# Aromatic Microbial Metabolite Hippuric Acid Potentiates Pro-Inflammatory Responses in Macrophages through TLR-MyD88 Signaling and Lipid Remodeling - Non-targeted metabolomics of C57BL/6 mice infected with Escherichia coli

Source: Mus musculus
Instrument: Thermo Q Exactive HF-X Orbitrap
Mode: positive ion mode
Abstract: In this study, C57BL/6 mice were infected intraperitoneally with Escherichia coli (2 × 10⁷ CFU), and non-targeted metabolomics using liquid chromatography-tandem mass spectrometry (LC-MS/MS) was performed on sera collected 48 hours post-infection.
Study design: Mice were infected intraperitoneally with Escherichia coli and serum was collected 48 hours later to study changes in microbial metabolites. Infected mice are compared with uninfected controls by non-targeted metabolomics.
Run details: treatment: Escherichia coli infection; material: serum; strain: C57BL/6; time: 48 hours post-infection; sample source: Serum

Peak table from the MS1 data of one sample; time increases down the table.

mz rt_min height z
404.2185 5.32 4.8e5 -
166.0690 5.32 3.5e5 -
200.0920 5.32 3.0e5 -
88.0760 5.34 4.3e6 -
114.0553 5.34 7.6e5 -
145.1056 5.34 3.0e5 -
301.1399 5.34 2.6e5 -
107.0495 5.36 1.3e6 -
131.0495 5.36 1.1e6 1
61.0438 5.36 6.7e5 -
219.0980 5.36 4.0e5 -
198.0822 5.36 3.7e5 -
298.1151 5.36 3.2e5 -
377.1745 5.36 2.9e5 -
328.1508 5.36 2.8e5 -
121.0843 5.38 4.5e6 1
73.0650 5.38 9.6e5 -
144.0812 5.38 6.5e5 -
302.1464 5.38 2.8e5 -
114.0917 5.40 5.1e6 -
211.0694 5.40 4.9e6 -
194.0850 5.40 2.9e6 -
175.1106 5.40 2.7e6 -
149.0601 5.40 1.1e6 1
118.0654 5.40 1.0e6 -
84.1262 5.40 8.1e5 -
152.0822 5.40 4.9e5 -
169.1268 5.40 4.9e5 -
180.0772 5.40 3.4e5 -
354.1664 5.42 3.5e6 1
172.0608 5.42 1.9e6 -
149.1176 5.42 1.2e6 1
68.1297 5.42 1.1e6 -
166.1033 5.42 4.0e5 -
276.1811 5.42 2.9e5 -
103.0545 5.43 4.7e6 -
144.1023 5.43 4.2e6 -
110.0716 5.43 3.2e6 -
84.0447 5.43 3.1e6 -
91.0545 5.43 1.8e6 -
156.0772 5.43 1.1e6 -
166.0915 5.43 1.0e6 -
111.0814 5.43 9.8e5 -
66.1156 5.43 8.6e5 -
152.1002 5.43 5.9e5 -
168.0909 5.43 4.7e5 -
198.0926 5.43 4.2e5 -
166.0933 5.43 3.1e5 -
93.0702 5.43 3.0e5 -
114.0729 5.43 3.0e5 -
140.0797 5.43 2.6e5 -
166.0843 5.45 2.4e6 -
166.0908 5.45 9.7e5 -
131.0495 5.45 9.7e5 -
233.1137 5.45 9.3e5 -
169.2574 5.45 7.7e5 -
166.0731 5.45 7.4e5 -
153.0662 5.45 6.4e5 -
86.1295 5.45 4.3e5 -
152.1080 5.45 2.4e5 -
128.1016 5.47 9.6e5 -
85.1338 5.47 9.2e5 -
198.0936 5.47 3.3e5 -
207.1133 5.47 2.8e5 -
85.1362 5.47 2.4e5 -
84.0447 5.49 3.8e6 -
83.0606 5.49 1.8e6 -
364.1937 5.49 1.1e6 -
85.1388 5.49 2.8e5 -
141.1138 5.51 5.7e6 -
106.0866 5.51 5.0e5 -
85.1330 5.53 1.4e6 -
121.0745 5.53 9.7e5 -
166.1442 5.53 6.8e5 -
61.0361 5.53 6.2e5 -
121.0761 5.53 4.2e5 -
85.1350 5.53 2.8e5 -
133.0862 5.55 6.0e5 -
114.0917 5.57 5.4e6 -
114.0666 5.57 4.4e6 -
227.0434 5.57 5.2e5 -
186.1129 5.58 8.1e5 -
148.0608 5.58 6.2e5 -
101.0712 5.58 3.0e5 -
212.0728 5.60 5.5e5 -
61.0443 5.60 5.2e5 -
61.0370 5.60 4.6e5 -
121.0697 5.62 3.5e5 -
61.0439 5.64 7.0e5 -
195.1232 5.66 6.0e6 -
141.1138 5.66 5.7e6 -
61.0360 5.66 6.9e5 -
118.0756 5.66 4.6e5 -
212.1033 5.66 4.2e5 -
128.0710 5.66 3.1e5 -
399.1492 5.68 8.1e5 -
132.1022 5.70 2.7e6 -
228.0983 5.70 2.5e6 -
173.1006 5.70 2.5e5 -
399.2512 5.72 3.5e5 -
416.1782 5.72 2.8e5 -
102.1280 5.72 2.6e5 -
276.1018 5.74 7.6e5 -
107.0706 5.74 3.9e5 -
114.0917 5.75 5.6e6 -
88.0760 5.75 4.1e6 -
172.0972 5.75 1.9e6 -
293.1539 5.75 5.1e5 -
228.1963 5.75 2.7e5 -
229.1019 5.77 3.3e5 -
175.0718 5.77 2.6e5 -
143.0819 5.79 5.7e5 -
338.3422 5.79 4.6e5 -
75.0555 5.79 3.5e5 -
115.0757 5.79 3.1e5 -
117.7141 5.79 2.7e5 -
61.0385 5.79 2.5e5 -
172.0608 5.81 3.9e6 -
292.1507 5.81 3.6e6 -
163.1332 5.81 7.9e5 -
189.0826 5.81 4.5e5 -
163.0757 5.81 4.2e5 -
126.0553 5.81 4.1e5 -
179.0052 5.81 4.1e5 -
60.0447 5.81 3.0e5 -
619.1645 5.81 2.7e5 -
118.1034 5.83 3.3e5 -
240.1527 5.83 2.6e5 -
84.0447 5.85 5.8e6 1
190.0908 5.85 4.3e6 -
118.0972 5.85 2.3e6 -
171.0768 5.85 1.8e6 -
174.1130 5.85 8.2e5 -
120.0658 5.85 7.8e5 -
117.7141 5.85 5.6e5 -
220.1184 5.85 5.2e5 -
213.0943 5.85 2.7e5 -
222.1129 5.85 2.5e5 -
131.0536 5.87 1.4e6 -
189.0827 5.87 4.6e5 -
115.0950 5.87 4.2e5 -
462.1472 5.87 3.1e5 -
244.1119 5.87 2.9e5 -
225.1319 5.87 2.4e5 -
262.1653 5.89 1.2e6 1
173.0813 5.89 9.0e5 -
102.0553 5.89 6.3e5 -
292.1330 5.89 5.6e5 -
111.0444 5.89 2.9e5 -
257.1501 5.89 2.5e5 -
129.0662 5.90 3.0e6 -
199.1571 5.90 7.8e5 -
190.0846 5.90 3.5e5 -
191.0916 5.92 4.2e5 -
310.1765 5.92 4.1e5 -
337.2601 5.92 3.2e5 -
158.0816 5.92 3.0e5 -
85.0287 5.94 3.0e6 -
189.0924 5.94 4.2e5 -
141.0913 5.94 3.4e5 -
173.0643 5.94 3.3e5 -
236.1132 5.94 3.1e5 -
155.0707 5.94 2.6e5 -
118.0966 5.98 4.7e6 -
320.1820 5.98 3.0e6 1
118.0750 5.98 2.7e6 -
118.0810 5.98 2.5e6 -
202.2116 5.98 1.1e6 -
204.1468 5.98 8.5e5 -
280.1629 5.98 6.1e5 -
326.3786 5.98 6.0e5 -
147.0557 5.98 4.3e5 -
311.1331 5.98 4.1e5 -
258.1090 5.98 3.3e5 -
118.0823 6.00 3.6e6 -
204.1292 6.00 2.6e6 -
218.1139 6.00 9.2e5 -
204.1144 6.00 7.0e5 -
162.0554 6.00 7.0e5 -
344.2284 6.00 3.8e5 -
79.0215 6.00 3.4e5 -
218.1110 6.00 2.9e5 -
678.2161 6.00 2.8e5 -
118.0761 6.02 4.4e6 -
118.0983 6.02 3.0e6 1
118.0937 6.02 2.8e6 -
118.0910 6.02 2.5e6 -
204.1161 6.02 1.3e6 -
204.1401 6.02 5.9e5 -
204.1066 6.02 4.2e5 -
180.1598 6.02 3.9e5 -
213.0946 6.02 3.9e5 -
383.2181 6.02 2.9e5 -
235.1657 6.04 4.5e6 1
132.1034 6.04 3.9e6 -
204.1280 6.04 2.6e6 -
733.2566 6.04 1.0e6 1
145.0499 6.04 9.2e5 -
132.0978 6.04 7.3e5 -
321.2024 6.04 7.0e5 -
51.2810 6.04 4.2e5 -
60.0447 6.04 2.7e5 -
51.0305 6.05 2.8e6 -
58.0653 6.05 2.4e6 -
118.4605 6.05 8.4e5 -
117.7144 6.05 7.9e5 -
59.0731 6.05 5.6e5 -
150.0778 6.05 4.9e5 -
210.0799 6.05 3.5e5 -
342.2029 6.05 3.4e5 -
280.2639 6.05 2.8e5 -
51.0301 6.07 3.2e6 -
289.1511 6.07 4.9e5 -
120.0869 6.07 4.5e5 -
193.0952 6.07 4.0e5 -
51.2813 6.07 3.9e5 -
138.1161 6.09 1.5e6 -
118.0717 6.09 9.3e5 -
142.1172 6.09 5.3e5 -
329.0056 6.09 4.2e5 -
288.1922 6.09 3.8e5 -
59.0726 6.09 3.3e5 -
118.0941 6.11 1.5e6 -
212.0894 6.11 9.0e5 -
58.0646 6.11 5.7e5 -
208.0610 6.11 3.3e5 -
419.3162 6.13 9.0e5 -
204.0999 6.13 7.6e5 -
204.1119 6.13 3.3e5 -
132.0895 6.15 6.0e5 -
148.0608 6.15 4.7e5 -
115.0757 6.15 4.6e5 -
344.2284 6.15 2.9e5 -
92.1105 6.17 5.4e6 -
206.1289 6.17 2.0e6 1
343.1902 6.17 9.6e5 -
124.0972 6.17 8.4e5 -
173.1289 6.17 7.0e5 -
132.1147 6.17 6.3e5 -
413.1420 6.17 4.5e5 -
147.0768 6.19 2.7e6 -
206.1303 6.19 8.5e5 -
370.2343 6.19 6.9e5 -
132.0903 6.19 6.5e5 -
332.1861 6.20 3.4e5 -
107.0858 6.20 2.7e5 -
619.1647 6.20 2.5e5 -
130.0867 6.22 3.9e6 -
118.0998 6.22 1.1e6 -
212.0898 6.22 9.4e5 -
304.2487 6.22 6.6e5 -
536.1663 6.22 3.4e5 -
105.0338 6.22 2.6e5 -
202.1191 6.26 5.9e6 -
241.1551 6.26 2.2e6 -
118.0768 6.26 1.2e6 -
315.1589 6.26 8.4e5 -
84.0810 6.26 5.6e5 -
132.0975 6.26 4.0e5 -
85.0763 6.26 2.5e5 -
186.1130 6.28 3.6e5 -
280.2640 6.28 3.2e5 -
332.3317 6.28 3.0e5 -
126.0665 6.28 2.9e5 -
132.1042 6.30 2.6e6 -
109.1015 6.30 9.6e5 -
250.0514 6.30 4.2e5 -
154.0727 6.30 2.4e5 -
157.0612 6.32 3.4e6 1
203.1225 6.32 5.5e5 -
218.1140 6.34 1.4e6 1
201.0875 6.34 7.8e5 -
118.0975 6.34 3.8e5 -
240.1529 6.34 2.4e5 -
146.9807 6.36 4.9e5 -
330.1705 6.36 2.9e5 -
313.1837 6.36 2.5e5 -
306.1664 6.37 9.4e5 -
159.0768 6.37 5.8e5 -
80.0497 6.37 4.8e5 -
91.1070 6.37 3.0e5 -
214.0913 6.39 5.9e6 -
747.2726 6.39 5.0e6 1
199.0640 6.39 4.7e6 1
129.0662 6.39 1.1e6 -
212.0896 6.39 1.1e6 -
144.9825 6.39 9.7e5 -
313.1762 6.39 5.4e5 -
239.1065 6.39 4.1e5 -
275.1243 6.39 3.7e5 -
326.1100 6.39 2.6e5 -
209.0926 6.41 3.6e6 1
218.1393 6.41 8.9e5 -
69.0701 6.41 7.6e5 -
131.0900 6.41 3.0e5 -
91.1072 6.43 4.8e5 -
616.2042 6.43 3.5e5 -
420.3197 6.43 3.5e5 -
658.2079 6.45 8.1e5 1
619.1874 6.45 6.0e5 -
136.0761 6.45 4.9e5 -
745.2776 6.45 4.0e5 -
720.2447 6.45 2.6e5 -
201.0528 6.47 3.3e5 -
138.1224 6.47 2.7e5 -
99.0556 6.47 2.7e5 -
614.1825 6.49 3.8e6 1
318.1917 6.49 7.9e5 -
192.0660 6.49 6.2e5 -
221.0926 6.49 3.7e5 -
674.2149 6.49 3.5e5 -
400.2449 6.49 2.7e5 -
365.2079 6.49 2.6e5 -
676.2102 6.51 3.4e6 1
217.1075 6.51 2.4e6 -
657.2044 6.51 2.0e6 -
68.4629 6.51 1.5e6 -
132.1054 6.51 1.2e6 1
68.4635 6.51 9.9e5 -
111.0556 6.51 6.6e5 -
719.2416 6.51 5.8e5 -
68.5744 6.51 5.2e5 -
154.0425 6.51 5.2e5 -
154.0446 6.51 4.0e5 -
94.0654 6.51 3.9e5 -
68.5750 6.51 3.6e5 -
167.0707 6.51 3.3e5 -
132.1074 6.51 2.6e5 -
212.1125 6.51 2.6e5 -
88.0759 6.52 3.9e6 -
316.1759 6.52 6.8e5 1
111.0669 6.52 5.5e5 -
213.1238 6.52 3.6e5 -
160.0972 6.52 3.4e5 -
62.0370 6.52 3.1e5 -
144.6181 6.52 2.4e5 -
149.1176 6.54 9.5e5 -
182.1028 6.54 5.0e5 -
100.0508 6.54 3.9e5 -
227.0917 6.54 2.8e5 -
151.0968 6.56 6.0e6 -
134.0604 6.56 2.6e5 -
117.1389 6.56 2.5e5 -
176.1285 6.58 2.4e5 -
114.0917 6.60 5.9e6 -
158.0452 6.60 4.8e6 -
139.0506 6.60 3.1e6 -
496.3407 6.60 3.1e5 -
155.0754 6.62 3.7e5 -
152.0629 6.62 2.5e5 -
153.0662 6.62 2.4e5 -
286.1150 6.64 1.3e6 1
151.0582 6.64 4.4e5 -
228.0982 6.64 4.2e5 -
162.1128 6.64 3.5e5 -
135.0278 6.64 3.0e5 -
83.0606 6.66 1.2e6 -
262.1289 6.66 4.0e5 -
87.0265 6.66 3.2e5 -
130.0614 6.68 7.5e5 -
191.1112 6.68 6.7e5 -
107.0657 6.68 5.5e5 -
178.0866 6.68 4.1e5 -
137.0456 6.68 2.8e5 -
158.0683 6.69 2.6e6 -
224.1133 6.69 1.6e6 1
102.0553 6.69 7.4e5 -
338.3421 6.69 4.4e5 -
157.0719 6.69 3.9e5 -
324.1230 6.69 3.4e5 -
60.0569 6.69 2.5e5 -
155.0691 6.71 2.5e6 -
88.0395 6.71 2.1e6 -
278.1351 6.71 9.5e5 -
98.0239 6.71 3.6e5 -
140.0447 6.71 3.2e5 -
109.0636 6.73 2.5e6 -
197.0537 6.73 1.1e6 -
87.0556 6.73 5.6e5 -
232.1184 6.73 5.4e5 -
116.0345 6.73 5.1e5 -
330.1366 6.73 3.8e5 -
676.1333 6.73 2.8e5 -
190.0827 6.75 2.2e6 1
101.0712 6.75 4.1e5 -
85.0399 6.75 2.7e5 -
91.0400 6.75 2.7e5 -
360.2021 6.75 2.4e5 -
131.0455 6.77 1.3e6 -
173.0561 6.77 5.9e5 -
181.0863 6.77 5.0e5 -
216.1235 6.77 3.7e5 -
304.1032 6.77 2.4e5 -
119.0165 6.79 2.0e6 -
136.0430 6.79 8.3e5 -
220.1184 6.79 3.4e5 -
615.6740 6.79 3.1e5 -
85.0763 6.79 2.6e5 -
283.1268 6.79 2.6e5 -
214.0913 6.81 5.8e6 -
